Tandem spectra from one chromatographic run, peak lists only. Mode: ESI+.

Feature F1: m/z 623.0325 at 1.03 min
289.9436 7
331.9542 16
351.9614 9
393.9710 21
413.9770 16
415.9730 15
455.9882 23
457.9821 6
475.9941 25
477.9890 40
540.0067 100
541.0079 13
558.0177 30
623.0314 89

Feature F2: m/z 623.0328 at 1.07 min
289.9422 8
331.9529 12
351.9599 10
393.9690 23
413.9760 16
415.9726 15
455.9859 22
457.9825 6
475.9921 25
477.9877 41
540.0040 100
541.0066 12
558.0152 34
623.0302 95

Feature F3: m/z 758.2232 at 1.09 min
167.0550 37
225.0430 35
239.0943 42
240.0987 14
281.0536 17
299.0606 100
300.0640 14
301.0607 16
355.0687 31
359.0273 42
415.0360 31
416.0392 14
417.0357 15
429.0790 18

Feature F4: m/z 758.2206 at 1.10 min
167.0527 50
225.0441 31
239.0967 77
240.0955 25
299.0620 100
300.0600 31
301.0576 16
355.0743 35
357.0680 16
359.0287 66
415.0355 36
429.0826 25
430.0855 17
504.1131 16

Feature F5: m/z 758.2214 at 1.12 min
167.0533 44
225.0445 35
239.0952 67
299.0603 100
300.0627 14
301.0597 15
344.9742 14
355.0669 29
359.0292 77
360.0285 16
415.0363 29
429.0847 22
430.0830 14
503.1021 15

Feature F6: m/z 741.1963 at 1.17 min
167.0554 38
225.0415 22
239.0932 36
281.0474 12
299.0610 100
300.0638 20
301.0600 19
341.0133 10
344.9790 20
355.0698 9
359.0261 54
360.0267 26
415.0347 10
622.0159 8

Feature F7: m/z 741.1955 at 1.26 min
149.0454 19
167.0568 59
225.0444 21
239.0953 36
240.0956 13
281.0482 15
299.0620 100
300.0669 32
301.0566 20
344.9753 35
355.0727 17
359.0296 54
360.0267 29
416.0351 17

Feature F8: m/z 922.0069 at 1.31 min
223.0597 10
237.0735 6
239.0878 6
279.0829 5
295.1139 6
305.1244 5
308.1133 5
330.0757 6
341.0898 5
372.1077 7
415.1362 5
711.0913 5
874.9185 6
922.0081 100

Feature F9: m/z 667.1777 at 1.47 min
225.0396 9
239.0924 13
299.0592 8
313.1296 7
355.0693 10
359.0309 22
360.0258 10
361.0270 8
418.9951 5
540.0126 13
558.0102 8
596.5619 6
622.0292 100
623.0358 26

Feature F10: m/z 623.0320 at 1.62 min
289.9437 7
331.9528 12
351.9587 8
393.9718 19
413.9771 15
415.9736 15
455.9871 22
457.9829 6
475.9940 22
477.9898 39
540.0063 96
541.0067 11
558.0171 35
623.0319 100

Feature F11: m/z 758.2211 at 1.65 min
167.0543 35
225.0462 32
239.0956 44
281.0487 16
299.0601 100
300.0600 19
341.0123 14
355.0664 31
356.0759 16
359.0300 53
360.0303 16
415.0331 26
429.0932 21
503.1014 18

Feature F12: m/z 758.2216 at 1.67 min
149.0439 14
167.0573 45
225.0423 34
239.0938 36
281.0533 15
299.0629 100
300.0645 25
301.0570 15
355.0705 26
359.0272 39
360.0294 18
415.0358 30
429.0872 18
503.1081 24

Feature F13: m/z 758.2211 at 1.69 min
147.0660 14
167.0558 41
225.0419 34
239.0941 51
281.0490 14
285.0089 14
299.0618 100
300.0625 30
301.0609 14
355.0731 30
356.0688 13
359.0307 59
415.0355 28
429.0880 19

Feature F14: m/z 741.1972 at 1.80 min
167.0577 39
225.0419 22
226.0439 16
239.0945 40
240.0981 10
281.0492 16
285.0056 11
299.0607 100
300.0676 15
301.0548 15
345.9816 9
355.0658 12
359.0262 48
360.0354 20

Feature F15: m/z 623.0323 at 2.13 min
289.9438 6
331.9531 11
351.9590 7
393.9702 23
413.9756 14
415.9728 13
455.9871 20
457.9817 5
475.9941 23
477.9891 39
540.0068 100
541.0093 12
558.0164 29
623.0324 89

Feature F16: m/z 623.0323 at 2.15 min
287.9472 6
289.9445 10
331.9541 12
351.9598 10
393.9709 26
413.9759 14
415.9730 16
455.9871 21
475.9927 27
477.9897 43
540.0067 100
541.0095 13
558.0166 35
623.0326 91

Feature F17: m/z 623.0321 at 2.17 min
289.9439 7
331.9533 13
351.9583 9
393.9707 23
413.9768 18
415.9719 15
455.9861 19
457.9852 6
475.9950 24
477.9887 39
540.0060 100
541.0110 11
558.0177 34
623.0305 92

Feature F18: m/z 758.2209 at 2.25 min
167.0523 38
225.0424 35
239.0947 54
281.0486 13
285.0147 16
299.0614 100
300.0620 37
301.0597 21
341.0153 17
355.0676 28
359.0264 43
360.0280 20
415.0367 32
429.0844 15

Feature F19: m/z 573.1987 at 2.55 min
226.0221 5
277.1040 6
279.1231 6
293.1004 17
293.1301 12
294.1326 8
295.1154 100
295.1561 5
295.1915 5
296.1180 16
297.1324 19
298.1397 7
301.0752 43
302.0764 5

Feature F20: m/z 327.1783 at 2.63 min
123.0844 12
135.0810 11
151.0383 8
151.0766 10
163.0751 11
189.1142 8
199.1062 8
205.1055 10
219.0673 9
247.0999 11
266.1044 9
325.1242 18
325.1650 41
327.1768 100

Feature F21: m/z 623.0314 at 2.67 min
289.9436 7
331.9535 13
351.9600 10
393.9699 24
413.9769 18
415.9719 14
455.9872 20
457.9829 8
475.9930 24
477.9908 41
540.0056 100
541.0083 10
558.0152 37
623.0308 88

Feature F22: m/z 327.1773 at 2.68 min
120.0790 11
123.0802 10
131.0868 13
157.0998 12
159.1243 9
163.0745 10
197.0753 12
204.1412 15
216.1075 11
247.0918 9
267.1584 9
325.1266 13
325.1631 51
327.1768 100

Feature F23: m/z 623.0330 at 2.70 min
289.9423 7
331.9533 10
351.9602 10
393.9701 26
413.9767 15
415.9716 14
455.9868 18
457.9814 7
475.9936 18
477.9882 38
540.0048 100
541.0061 12
558.0159 35
623.0302 92

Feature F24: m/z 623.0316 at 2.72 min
289.9434 6
331.9530 11
351.9610 9
393.9710 26
413.9779 14
415.9737 14
455.9878 20
457.9855 7
475.9948 23
477.9903 44
540.0073 100
541.0103 12
558.0179 31
623.0341 84

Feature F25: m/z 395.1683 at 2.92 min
145.0600 7
185.0882 8
193.0867 9
197.1306 7
199.1183 7
239.0947 9
253.1290 6
335.1469 8
351.1762 13
377.1597 14
379.1727 7
393.1602 9
393.1996 8
395.1659 100

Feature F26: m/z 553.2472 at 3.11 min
141.0843 2
175.0806 2
251.1263 2
263.1297 2
303.1465 2
309.1331 2
320.1251 2
323.1432 2
337.1705 2
352.1943 2
495.2407 28
496.2415 5
551.2791 2
553.2451 100

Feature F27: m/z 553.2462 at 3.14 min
165.0561 13
189.1269 11
223.0626 13
227.1044 10
251.1268 16
275.1314 10
279.0709 10
307.1563 9
325.1247 12
495.2483 38
533.2228 10
551.2524 16
551.2999 13
553.2501 100

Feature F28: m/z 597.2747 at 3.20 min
259.1391 4
281.1371 4
308.1505 4
309.1308 4
311.1479 4
337.1527 4
355.1694 4
367.1673 3
381.1426 4
539.2675 21
540.2815 5
595.2582 5
595.2988 4
597.2713 100

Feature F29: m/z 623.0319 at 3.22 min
289.9434 7
331.9544 13
351.9623 9
393.9714 23
413.9782 15
415.9703 11
455.9888 20
457.9842 8
475.9935 23
477.9905 44
540.0064 100
541.0087 12
558.0162 33
623.0316 89

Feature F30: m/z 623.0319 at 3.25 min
289.9429 7
331.9518 14
351.9605 9
393.9698 23
413.9744 18
415.9709 16
455.9856 22
475.9940 23
477.9883 44
478.9871 7
540.0045 100
541.0072 12
558.0150 34
623.0302 88

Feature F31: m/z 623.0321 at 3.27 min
289.9428 6
331.9540 12
351.9603 9
393.9705 23
413.9787 16
415.9735 15
455.9875 19
457.9821 6
475.9935 23
477.9891 43
540.0063 100
541.0083 12
558.0167 33
623.0322 82

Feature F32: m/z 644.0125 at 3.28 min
109.0613 6
161.0903 7
313.1860 7
339.1429 7
363.1308 8
365.1658 9
375.1633 7
389.1615 8
525.2984 9
583.3006 31
584.2999 7
602.0195 15
641.2886 100
642.2971 52

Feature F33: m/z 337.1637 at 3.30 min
109.0668 59
121.1056 56
145.1036 55
147.0795 85
149.0940 53
161.0942 84
185.1283 60
189.0908 60
190.0946 55
225.1356 55
335.0924 76
335.1455 80
335.1757 71
337.1666 100

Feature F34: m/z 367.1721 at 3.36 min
97.0641 13
109.0643 18
119.0810 13
125.0592 13
135.0785 22
185.0914 16
219.1015 17
305.1727 13
323.1791 14
347.1531 17
349.1903 17
365.1522 100
365.1929 22
367.1697 75

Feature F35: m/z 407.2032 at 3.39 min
109.0623 4
121.0980 4
145.1050 4
173.1313 5
175.1069 5
177.0857 4
189.0853 5
211.0930 4
217.1194 4
267.1387 5
389.1990 8
391.2090 5
405.1909 4
407.2065 100

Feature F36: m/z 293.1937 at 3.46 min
156.1386 5
175.0757 4
193.0752 5
194.0838 8
207.0922 6
212.0984 16
230.1058 86
231.1072 7
239.1049 6
248.1167 100
249.1212 15
253.1217 4
257.1175 30
275.1314 4

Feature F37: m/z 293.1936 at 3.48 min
138.1260 3
194.0822 8
207.0918 5
212.0949 15
230.1057 100
231.1085 13
239.1060 4
248.1166 96
249.1205 10
253.1199 7
257.1176 29
258.1176 5
271.1314 4
275.1261 5

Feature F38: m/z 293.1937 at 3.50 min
137.0956 5
138.1262 6
149.0921 5
156.1360 7
212.0954 12
230.1058 80
231.1067 8
235.0935 5
248.1162 100
253.1120 5
257.1137 16
271.1288 7
275.1371 6
291.1170 5

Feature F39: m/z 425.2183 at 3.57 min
133.0992 18
135.0765 16
149.0968 15
189.1289 17
191.1013 24
201.0913 15
207.0982 15
215.1077 15
265.1350 15
363.1930 16
405.1958 16
407.2053 28
423.1982 100
425.2171 50

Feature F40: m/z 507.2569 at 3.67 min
147.1165 22
149.0940 19
161.1324 16
173.1331 24
209.1295 17
221.1535 23
229.1212 28
279.1504 16
487.2193 17
489.2444 20
490.2202 16
491.2621 19
505.2481 30
507.2534 100

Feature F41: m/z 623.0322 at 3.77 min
289.9431 8
331.9526 9
351.9606 8
393.9689 19
413.9772 13
415.9714 13
455.9868 18
457.9879 5
475.9921 23
477.9883 38
540.0051 97
541.0113 12
558.0158 34
623.0294 100

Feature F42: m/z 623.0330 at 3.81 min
331.9533 14
333.9484 6
351.9597 11
353.9545 6
393.9687 24
413.9762 18
415.9715 18
455.9865 22
475.9926 27
477.9882 43
540.0042 100
541.0065 13
558.0139 34
623.0286 91

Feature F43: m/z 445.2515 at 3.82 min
107.0840 16
111.0432 10
121.1025 15
135.0793 11
157.1028 12
161.0965 12
171.1096 10
177.0895 18
183.1139 13
197.1291 13
231.0829 100
232.0852 11
427.2313 54
428.2301 12

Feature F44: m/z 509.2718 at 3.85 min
117.0718 12
121.1028 13
135.0795 12
145.1017 20
173.0969 11
183.1032 14
277.1546 21
307.1538 17
401.2325 12
489.2536 17
491.2586 23
507.2199 13
507.2580 77
509.2708 100

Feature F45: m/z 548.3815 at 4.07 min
152.1064 96
171.1470 31
185.1275 31
185.1635 49
199.1448 100
213.1568 27
239.1723 33
251.1737 20
253.1909 28
270.2176 16
284.1924 23
298.2116 58
369.2831 24
397.2793 23

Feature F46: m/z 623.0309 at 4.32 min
289.9417 7
331.9536 11
351.9621 9
393.9707 24
413.9780 15
415.9718 16
455.9874 20
457.9829 9
475.9929 24
477.9888 40
540.0052 100
541.0076 13
558.0157 34
623.0315 93

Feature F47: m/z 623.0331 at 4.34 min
289.9412 6
331.9524 9
351.9594 8
393.9714 23
413.9783 14
415.9732 15
455.9866 22
457.9843 7
475.9947 25
477.9899 40
540.0058 100
541.0061 11
558.0166 32
623.0317 86

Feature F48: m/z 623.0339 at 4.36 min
289.9435 7
331.9553 12
351.9597 8
393.9713 25
413.9769 16
415.9712 12
455.9865 19
457.9818 8
475.9925 22
477.9911 42
540.0056 100
541.0074 13
558.0168 33
623.0322 84

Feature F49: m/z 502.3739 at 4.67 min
119.0831 14
131.0837 14
133.0995 28
159.1160 26
161.0941 18
173.1276 25
177.1200 17
187.1106 14
201.1249 19
209.1281 15
229.1577 18
241.1599 16
292.2594 20
502.3684 100

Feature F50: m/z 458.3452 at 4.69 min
107.0874 20
119.0864 14
131.0821 19
135.1164 22
159.1173 24
183.1175 14
205.1260 14
236.1474 17
239.1396 17
241.1610 16
245.1564 18
411.2950 23
441.2588 17
458.3432 100

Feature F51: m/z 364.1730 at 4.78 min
106.0742 9
126.0949 9
133.0875 9
135.1162 19
147.1094 11
151.0714 16
159.0793 10
162.1258 96
180.1388 13
217.1588 12
244.1294 15
304.1487 78
305.1534 17
364.1692 100

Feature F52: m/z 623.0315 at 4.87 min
289.9444 10
331.9534 13
351.9583 8
393.9698 25
413.9745 16
415.9738 16
455.9880 25
457.9836 8
475.9929 24
477.9889 39
540.0065 100
541.0107 13
558.0155 35
623.0309 92

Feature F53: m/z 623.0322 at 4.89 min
331.9534 14
351.9574 8
353.9547 7
393.9698 24
413.9770 16
415.9706 14
455.9872 20
457.9818 8
475.9923 25
477.9883 40
540.0049 100
541.0070 11
558.0159 30
623.0316 100

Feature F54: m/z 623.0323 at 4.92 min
289.9426 7
331.9545 12
351.9623 8
393.9724 21
413.9770 14
415.9714 15
455.9878 20
457.9824 7
475.9920 21
477.9884 34
540.0057 100
541.0120 13
558.0154 35
623.0323 91

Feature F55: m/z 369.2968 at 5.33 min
107.0874 6
135.0771 7
137.1314 10
146.1068 6
151.1499 6
181.0633 7
185.1297 10
186.9701 6
211.0874 6
224.1208 7
239.1441 7
304.9242 6
333.2426 6
369.2997 100

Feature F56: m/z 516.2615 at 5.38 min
133.1026 15
175.1463 15
187.1125 14
189.1670 14
199.1214 91
200.1260 21
201.1278 19
215.1451 14
227.1171 100
228.1179 14
257.1274 15
272.1368 16
469.2914 27
499.2902 15

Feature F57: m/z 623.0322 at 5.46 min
331.9552 12
351.9613 11
393.9719 27
413.9771 17
415.9729 11
455.9877 26
457.9863 7
475.9953 28
477.9903 47
540.0068 100
541.0125 10
558.0175 40
562.2662 9
623.0335 95

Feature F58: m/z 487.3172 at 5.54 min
107.0831 7
109.1036 7
119.0851 8
133.1016 8
149.1335 9
173.1305 12
189.1637 9
201.1604 6
203.1790 8
205.0828 6
325.1230 10
445.2707 8
485.3162 7
487.3242 100

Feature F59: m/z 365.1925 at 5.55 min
109.0629 7
113.0605 11
121.1065 5
128.0704 4
158.1060 4
161.0886 4
174.0925 5
175.0775 5
175.1126 5
187.1045 4
209.0818 4
311.1307 6
363.1848 10
365.1962 100

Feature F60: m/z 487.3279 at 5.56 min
107.0831 10
133.0989 10
135.0769 9
135.1159 11
143.0845 11
147.1124 9
159.1165 15
175.1115 10
189.1633 9
201.1661 16
203.1412 11
235.1671 10
469.3234 13
487.3236 100

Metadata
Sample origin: Atta texana
Acquired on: maXis
Study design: A laboratory Atta texana fungus garden fed maple leaves was deconstructed into maple leaves, four fungus garden layers (A to D, top to bottom) and three trash locations (top, middle, bottom). Extracts were profiled by LC-MS/MS to map how molecules change as plant material passes through the garden.
Method: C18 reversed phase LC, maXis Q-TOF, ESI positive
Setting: trash location TT
Extract: dichloromethane-methanol (2:1)
Material: ant trash material
Title: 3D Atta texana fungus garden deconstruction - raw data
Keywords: Atta texana, Fungus-growing Atta texana
Repository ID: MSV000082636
